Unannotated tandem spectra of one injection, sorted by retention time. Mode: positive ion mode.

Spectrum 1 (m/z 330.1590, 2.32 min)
(86.0842 22)
(100.0986 4)
(104.0382 5)
(118.0696 5)
(128.0892 100)
(129.0888 8)
(139.1043 3)
(157.1130 7)
(167.0955 7)
(173.1046 7)
(175.0837 6)
(185.1035 14)
(185.1402 9)
(195.0870 17)
(213.0952 39)
(213.1316 4)
(214.0979 5)
(217.0896 33)
(244.1332 4)
(284.1592 7)
(330.1595 21)

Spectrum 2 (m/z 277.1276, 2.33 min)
(84.0295 45)
(84.0664 9)
(85.0330 4)
(86.0818 89)
(87.0847 4)
(98.0434 9)
(101.0531 6)
(101.0904 4)
(102.0379 7)
(107.0310 3)
(115.0668 7)
(116.0498 3)
(120.0613 6)
(129.0825 6)
(130.0285 55)
(131.0313 3)
(136.0555 4)
(147.0526 28)
(151.0998 5)
(169.1050 21)
(170.1078 3)
(181.1038 4)
(183.1203 45)
(184.1224 6)
(190.1089 6)
(197.0969 22)
(197.1311 4)
(198.0967 4)
(199.0765 3)
(211.1112 100)
(212.1124 14)
(215.1054 4)
(227.0664 27)
(244.0908 60)
(245.0932 8)
(264.1662 4)

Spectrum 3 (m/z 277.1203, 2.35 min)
(84.0276 41)
(84.0668 9)
(86.0799 65)
(87.0823 7)
(98.0400 9)
(101.0514 10)
(102.0358 5)
(107.0286 3)
(115.0641 8)
(116.0470 5)
(120.0574 6)
(126.0324 6)
(129.0791 4)
(130.0254 56)
(136.0505 21)
(137.0461 5)
(142.0904 3)
(147.0493 16)
(148.0518 4)
(169.1026 20)
(171.0807 11)
(183.1160 40)
(190.1071 9)
(197.0919 16)
(198.0927 5)
(204.0998 5)
(211.1053 100)
(212.1091 10)
(215.0975 3)
(227.0618 33)
(228.0656 4)
(241.1080 3)
(244.0840 60)
(245.0881 9)
(249.1115 7)
(250.1204 4)

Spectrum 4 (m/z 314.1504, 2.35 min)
(86.0797 24)
(98.0770 6)
(112.0906 24)
(116.0493 10)
(120.0576 5)
(141.1124 3)
(155.0539 3)
(155.0888 25)
(157.1049 14)
(166.0660 5)
(169.1020 19)
(185.0959 5)
(197.0927 32)
(198.0945 3)
(201.0864 100)
(202.0888 7)
(314.1514 22)

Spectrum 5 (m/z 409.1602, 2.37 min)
(83.0416 20)
(86.0775 9)
(98.0750 3)
(112.0875 4)
(129.0744 3)
(139.0933 73)
(140.0958 5)
(141.1087 4)
(153.0699 19)
(167.0822 42)
(168.0858 4)
(169.0979 12)
(181.0591 3)
(195.0719 100)
(196.0749 7)
(197.0864 16)
(215.0939 67)
(216.0975 6)
(298.1138 26)
(359.1194 3)

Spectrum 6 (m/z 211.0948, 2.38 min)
(86.0755 10)
(98.0356 3)
(114.0639 4)
(127.0563 1)
(137.0382 1)
(138.0947 4)
(153.0312 1)
(154.0376 12)
(155.0425 1)
(155.1172 3)
(156.1206 1)
(166.0828 1)
(183.1063 10)
(184.1085 1)
(194.0719 1)
(195.0473 2)
(211.0948 100)

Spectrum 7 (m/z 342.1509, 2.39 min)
(86.0732 13)
(183.1014 11)
(211.0893 11)
(229.0955 100)
(230.0990 11)
(342.1511 23)

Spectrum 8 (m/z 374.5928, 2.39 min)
(84.0207 8)
(84.0577 10)
(86.0732 16)
(102.0271 8)
(104.0255 13)
(115.0547 3)
(116.0388 33)
(120.0482 10)
(122.0308 4)
(129.0688 9)
(130.0512 7)
(134.0351 6)
(147.0742 17)
(167.0379 65)
(168.0412 5)
(185.0445 31)
(195.0260 4)
(215.0290 10)
(217.0766 20)
(226.0974 7)
(233.0361 47)
(234.0383 4)
(242.0866 4)
(243.0182 3)
(244.1026 100)
(245.0816 16)
(246.0655 4)
(261.0221 5)
(263.0764 5)
(275.0797 5)
(340.0456 4)

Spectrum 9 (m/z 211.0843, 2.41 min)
(86.0711 10)
(87.0737 1)
(98.0319 3)
(114.0581 2)
(127.0491 1)
(138.0878 4)
(153.0221 1)
(154.0298 7)
(155.0334 1)
(155.1097 2)
(183.0977 10)
(184.0985 1)
(194.0607 1)
(211.0844 100)

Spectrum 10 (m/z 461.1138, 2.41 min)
(86.0708 3)
(110.0391 14)
(157.0521 10)
(178.0826 4)
(205.0422 13)
(223.0925 7)
(229.0899 100)
(230.0932 11)
(233.0292 5)
(251.0796 16)

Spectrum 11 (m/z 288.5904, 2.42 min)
(83.0338 3)
(86.0688 26)
(95.0303 3)
(110.0363 100)
(111.0383 5)
(116.0340 77)
(117.0369 5)
(138.0231 3)
(161.0589 5)
(178.0789 25)
(183.0924 3)
(223.0867 41)
(224.0891 4)
(251.0734 50)
(252.0758 7)

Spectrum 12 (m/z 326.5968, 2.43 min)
(84.0150 6)
(86.0667 35)
(115.0471 4)
(130.0058 14)
(147.0269 22)
(169.0766 23)
(185.1031 43)
(186.1057 4)
(191.0831 5)
(197.0626 16)
(211.0734 3)
(213.0884 20)
(227.0270 16)
(244.0482 100)
(245.0509 10)
(310.1097 14)

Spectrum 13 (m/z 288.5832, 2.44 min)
(83.0315 3)
(86.0664 24)
(110.0336 100)
(111.0354 6)
(116.0309 76)
(117.0338 5)
(138.0190 4)
(161.0546 5)
(178.0742 23)
(179.0774 3)
(183.0882 3)
(223.0808 39)
(224.0847 5)
(251.0668 45)
(252.0695 6)

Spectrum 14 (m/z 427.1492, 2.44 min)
(86.0667 9)
(127.0432 4)
(128.0636 13)
(139.0763 4)
(155.0291 5)
(167.0621 5)
(169.0759 3)
(185.0665 4)
(185.1029 6)
(195.0478 19)
(211.0737 5)
(213.0520 12)
(213.0876 4)
(215.0672 100)
(216.0703 10)
(272.0703 14)
(310.1090 4)
(314.0672 5)
(409.1091 3)
(425.1356 4)

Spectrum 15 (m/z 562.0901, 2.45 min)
(104.0145 12)
(130.0388 9)
(141.0145 3)
(175.0442 6)
(185.0256 11)
(203.0300 7)
(229.0726 100)
(230.0754 13)
(316.0201 9)
(360.0663 15)
(562.0912 4)

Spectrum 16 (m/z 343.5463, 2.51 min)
(86.0560 4)
(112.0346 12)
(120.0251 9)
(127.0279 8)
(142.0321 31)
(142.0569 5)
(155.0098 8)
(156.0232 18)
(157.0352 5)
(169.0303 16)
(183.0653 5)
(186.0491 12)
(197.0131 8)
(214.0318 31)
(215.0363 4)
(217.0341 5)
(229.0501 100)
(230.0526 12)
(231.0273 4)
(311.0410 10)

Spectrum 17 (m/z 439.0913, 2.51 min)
(86.0563 22)
(98.0144 7)
(116.0170 3)
(120.0241 4)
(125.9965 7)
(183.0659 38)
(184.0661 4)
(211.0472 62)
(212.0488 7)
(229.0496 76)
(230.0523 8)
(324.0800 5)
(326.0579 100)
(327.0624 14)
(439.0896 35)

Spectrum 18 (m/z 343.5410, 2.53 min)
(86.0536 23)
(110.0179 26)
(112.0323 24)
(114.0744 6)
(116.0144 62)
(118.0329 6)
(120.0212 10)
(122.0089 7)
(125.0136 6)
(127.0263 21)
(142.0291 23)
(142.0524 11)
(155.0103 12)
(156.0041 19)
(156.0196 16)
(164.0047 8)
(169.0281 30)
(169.0902 6)
(178.0486 6)
(183.0625 13)
(186.0454 17)
(199.0498 10)
(214.0275 40)
(217.0391 12)
(223.0509 6)
(224.9892 14)
(227.0330 7)
(229.0469 100)
(230.0498 23)
(243.0203 11)
(249.0081 6)
(251.0320 8)
(252.9713 9)
(310.0545 6)
(311.0352 7)
(342.0278 8)

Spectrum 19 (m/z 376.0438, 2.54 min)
(86.0542 5)
(120.0225 36)
(217.0299 19)
(229.0454 100)
(230.0475 10)
(245.0107 18)
(376.0444 35)

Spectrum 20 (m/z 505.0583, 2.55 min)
(86.0538 5)
(136.0090 19)
(229.0440 100)
(230.0465 12)
(249.0388 11)
(277.0201 4)

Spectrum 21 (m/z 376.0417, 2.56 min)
(86.0538 9)
(110.0170 4)
(120.0223 32)
(183.0606 3)
(185.0747 6)
(213.0563 4)
(217.0285 20)
(229.0435 100)
(230.0461 11)
(245.0090 19)
(251.0303 3)
(376.0417 33)

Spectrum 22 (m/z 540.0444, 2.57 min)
(86.0529 22)
(125.9921 5)
(141.0319 8)
(155.0409 13)
(183.0237 9)
(183.0597 14)
(195.0169 6)
(200.0412 70)
(201.0433 5)
(211.0407 10)
(215.0337 100)
(216.0368 10)
(228.0232 21)
(294.0379 5)
(308.0468 8)
(312.0417 3)
(316.0326 9)
(325.0278 3)
(391.0463 4)
(409.0451 5)
(418.0370 4)
(537.0425 6)

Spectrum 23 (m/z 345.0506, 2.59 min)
(86.0528 27)
(110.0159 100)
(111.0168 6)
(116.0122 34)
(137.9968 7)
(165.9790 8)
(178.0451 33)
(179.0485 3)
(183.0580 7)
(206.0256 4)
(211.0386 4)
(217.0424 6)
(223.0447 54)
(224.0476 6)
(229.0412 67)
(230.0444 6)
(234.0084 6)
(251.0263 84)
(252.0287 10)
(330.0291 3)

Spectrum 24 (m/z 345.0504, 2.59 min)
(86.0524 25)
(110.0156 100)
(111.0189 4)
(116.0121 31)
(137.9973 5)
(165.9783 7)
(178.0450 29)
(183.0586 8)
(206.0271 5)
(211.0393 4)
(217.0422 7)
(223.0445 51)
(224.0482 8)
(229.0409 83)
(230.0434 11)
(234.0084 6)
(251.0260 94)
(252.0278 12)
(319.0544 5)

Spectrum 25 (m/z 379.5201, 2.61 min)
(84.0013 26)
(102.0031 58)
(118.0267 100)
(119.0291 10)
(120.0203 44)
(121.0236 5)
(141.0310 13)
(143.0462 61)
(169.0125 15)
(169.0491 8)
(171.0273 54)
(172.0303 6)
(183.0206 15)
(194.0254 11)
(197.0304 7)
(199.0090 26)
(211.0034 4)
(217.0255 90)
(218.0297 11)
(226.9895 61)
(227.9926 7)
(229.0046 36)
(229.0415 6)
(230.0087 5)
(245.0068 80)
(246.0089 12)
(247.0075 6)
(268.0321 46)
(269.0334 10)
(273.0254 4)
(316.0088 10)
(326.0089 16)
(342.0109 10)
(344.0112 82)
(345.0116 14)
(373.9835 8)

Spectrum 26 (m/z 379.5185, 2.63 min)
(84.0010 28)
(86.0519 8)
(102.0022 51)
(103.0057 6)
(115.0277 6)
(118.0269 100)
(120.0193 33)
(121.0246 5)
(141.0306 12)
(143.0456 56)
(169.0127 15)
(169.0471 9)
(171.0264 41)
(172.0255 5)
(183.0208 16)
(194.0242 8)
(197.0332 7)
(199.0091 26)
(217.0238 82)
(218.0279 10)
(226.9887 63)
(227.9925 7)
(229.0027 41)
(229.0387 5)
(244.0079 6)
(245.0052 76)
(246.0097 9)
(247.0029 11)
(268.0313 51)
(269.0357 8)
(316.0080 10)
(326.0088 18)
(342.0077 11)
(344.0095 81)
(345.0154 14)
(373.9888 8)

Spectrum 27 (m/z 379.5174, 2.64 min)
(84.0009 18)
(86.0522 24)
(102.0027 49)
(103.0032 7)
(110.0160 9)
(116.0116 13)
(118.0257 100)
(120.0182 26)
(129.9870 8)
(141.0308 11)
(143.0439 47)
(147.0020 9)
(169.0134 11)
(169.0482 11)
(171.0259 43)
(183.0213 19)
(185.0722 13)
(194.0285 9)
(197.0285 14)
(199.0056 24)
(217.0241 93)
(218.0272 11)
(226.9878 53)
(229.0014 20)
(229.0354 7)
(244.0065 26)
(245.0051 74)
(247.0042 10)
(268.0303 57)
(269.0336 7)
(288.0284 8)
(316.0114 9)
(326.0118 19)
(344.0084 69)
(345.0139 17)
(373.9852 11)

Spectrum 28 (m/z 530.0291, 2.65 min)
(120.0193 5)
(127.0215 15)
(155.0022 19)
(229.0386 100)
(230.0411 12)
(274.0164 3)
(301.9967 11)
(376.0327 8)
(399.0006 4)
(530.0289 15)

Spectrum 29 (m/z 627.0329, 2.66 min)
(86.0516 3)
(116.0116 2)
(120.0191 6)
(127.0214 12)
(155.0023 19)
(156.0059 2)
(183.0553 4)
(217.0229 12)
(229.0380 39)
(229.9966 4)
(230.0408 4)
(240.0494 2)
(245.0028 5)
(252.0065 2)
(270.0069 2)
(286.0310 12)
(287.0341 3)
(383.0345 53)
(384.0385 11)
(398.9987 2)
(530.0300 3)
(627.0328 100)

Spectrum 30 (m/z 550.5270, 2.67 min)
(120.0220 4)
(127.0245 5)
(132.9958 5)
(136.0092 28)
(155.0061 21)
(183.0606 10)
(212.9833 8)
(217.0287 13)
(230.0022 100)
(231.0050 11)
(235.0304 16)
(240.0536 4)
(245.0095 8)
(252.0108 4)
(263.0116 9)
(337.0606 11)
(360.0187 4)
(365.0428 16)
(366.0451 4)
(399.0073 3)

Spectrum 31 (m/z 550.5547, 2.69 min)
(120.0276 4)
(127.0307 5)
(133.0018 5)
(136.0159 25)
(155.0138 17)
(183.0698 8)
(212.9945 9)
(217.0395 14)
(230.0141 100)
(231.0168 10)
(235.0421 16)
(240.0671 3)
(245.0221 8)
(252.0241 4)
(263.0249 10)
(337.0779 12)
(360.0373 4)
(365.0608 17)
(366.0623 3)
(399.0305 3)

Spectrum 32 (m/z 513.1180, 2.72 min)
(84.0153 12)
(86.0674 12)
(98.0260 7)
(101.0363 9)
(118.0462 14)
(120.0401 29)
(121.0428 4)
(126.0130 9)
(167.0615 9)
(169.0761 11)
(171.0911 27)
(181.0366 4)
(195.0490 13)
(197.0622 15)
(199.0417 17)
(199.0777 17)
(209.0213 4)
(217.0610 31)
(227.0272 24)
(229.0441 6)
(233.0860 3)
(245.0328 100)
(246.0367 12)
(292.0696 7)
(318.0773 4)
(326.0615 9)
(342.0696 20)
(343.0690 5)
(344.0689 29)
(345.0716 6)
(358.0962 5)
(427.1289 6)
(455.1152 16)
(456.1189 6)
(472.1374 7)
(486.1081 6)

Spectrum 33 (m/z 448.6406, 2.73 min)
(84.0198 27)
(86.0721 23)
(98.0332 11)
(101.0420 13)
(110.0384 12)
(116.0370 100)
(117.0391 6)
(120.0464 48)
(126.0202 13)
(126.0556 7)
(127.0503 19)
(130.0299 7)
(134.0325 7)
(136.0354 47)
(137.0403 11)
(154.0433 13)
(154.1161 6)
(155.0375 13)
(167.0684 6)
(171.1008 58)
(181.0459 7)
(195.0551 21)
(199.0859 18)
(217.0735 31)
(218.0778 10)
(227.0392 21)
(229.0892 19)
(235.0758 12)
(245.0595 20)
(246.0563 7)
(264.0677 8)
(336.1135 6)
(342.0854 21)
(383.1252 9)
(384.1271 8)
(427.1511 15)

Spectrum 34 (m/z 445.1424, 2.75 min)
(86.0756 8)
(116.0431 7)
(119.0207 7)
(120.0520 13)
(127.0570 12)
(136.0435 100)
(137.0464 10)
(155.0447 17)
(183.1061 3)
(217.0832 28)
(218.0877 4)
(229.1020 62)
(230.1033 6)
(235.0900 54)
(236.0942 9)
(245.0721 18)
(263.0778 19)
(286.1103 14)
(302.0809 3)
(337.1480 4)
(360.1096 5)
(365.1335 3)
(383.1422 58)
(384.1453 11)
(399.1110 29)
(400.1130 6)

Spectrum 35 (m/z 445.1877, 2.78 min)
(86.0841 10)
(119.0328 3)
(120.0646 10)
(127.0698 13)
(136.0575 100)
(137.0595 8)
(155.0611 20)
(217.1055 26)
(218.1074 4)
(229.1252 68)
(230.1270 8)
(235.1134 62)
(236.1181 10)
(245.0966 19)
(246.1013 4)
(263.1051 21)
(286.1406 12)
(360.1443 4)
(383.1801 66)
(384.1819 13)
(399.1525 30)
(400.1577 7)
(417.1596 5)

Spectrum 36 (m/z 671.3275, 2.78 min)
(120.0644 12)
(126.0380 3)
(199.1197 3)
(217.1057 15)
(245.0966 7)
(263.1060 6)
(279.1343 9)
(360.1485 4)
(376.1762 8)
(473.2155 100)
(474.2193 27)
(475.2247 4)
(671.3289 9)

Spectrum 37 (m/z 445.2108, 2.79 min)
(86.0885 12)
(116.0611 11)
(119.0395 3)
(120.0708 13)
(127.0773 14)
(136.0643 100)
(137.0651 12)
(155.0676 19)
(183.1347 3)
(205.0783 4)
(217.1163 27)
(218.1171 4)
(222.1072 6)
(229.1373 94)
(230.1384 10)
(235.1262 88)
(236.1294 10)
(245.1104 22)
(246.1115 9)
(263.1201 27)
(264.1212 5)
(286.1528 17)
(287.1561 3)
(291.1558 4)
(314.1546 4)
(342.1569 4)
(360.1630 5)
(383.1989 96)
(384.2021 16)
(385.2099 3)
(399.1725 56)
(400.1762 10)
(417.1821 4)

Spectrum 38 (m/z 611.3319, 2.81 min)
(84.0413 6)
(86.0930 15)
(101.0676 7)
(116.0663 3)
(120.0767 14)
(126.0514 4)
(169.1289 25)
(170.1317 3)
(174.0614 7)
(195.1078 7)
(197.1227 30)
(198.1249 4)
(217.1273 9)
(229.1469 3)
(242.1446 3)
(245.1072 100)
(246.1100 11)
(287.1422 4)
(295.1809 5)
(296.1888 17)
(297.1914 4)
(342.1721 9)
(355.1521 4)
(393.2394 4)
(395.2551 12)
(425.2530 7)
(425.7558 3)
(427.2583 4)
(455.2535 6)
(492.3028 4)
(583.3073 12)
(584.3135 5)

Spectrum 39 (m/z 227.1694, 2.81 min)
(80.0458 2)
(86.0922 48)
(87.0983 2)
(98.0944 2)
(114.0876 11)
(126.0823 2)
(126.1235 2)
(154.1549 16)
(181.0926 1)
(182.0807 2)
(182.1483 9)
(183.0860 7)
(183.1851 2)
(198.0859 2)
(199.1729 22)
(227.1699 100)

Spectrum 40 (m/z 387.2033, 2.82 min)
(86.0944 7)
(112.0839 3)
(126.0925 4)
(129.0675 6)
(130.0648 23)
(131.0658 4)
(144.0812 5)
(146.0608 8)
(147.0608 4)
(154.0643 4)
(156.0823 14)
(157.0804 3)
(159.0915 5)
(168.0793 3)
(181.0753 4)
(182.0864 3)
(183.0919 51)
(184.0756 63)
(185.0777 19)
(188.0695 9)
(212.0918 3)
(215.1369 6)
(229.0967 100)
(230.0992 14)
(231.1070 5)
(257.0917 7)
(269.1589 4)
(297.1610 3)
(307.1454 6)
(342.1838 5)
(370.1753 7)
(385.1811 6)
(387.2023 16)

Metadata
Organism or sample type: Enterococcus faecium
Mass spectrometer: maXis 4G
Sample: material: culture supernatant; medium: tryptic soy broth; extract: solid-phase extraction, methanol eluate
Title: AMG Bloom Attack
Repository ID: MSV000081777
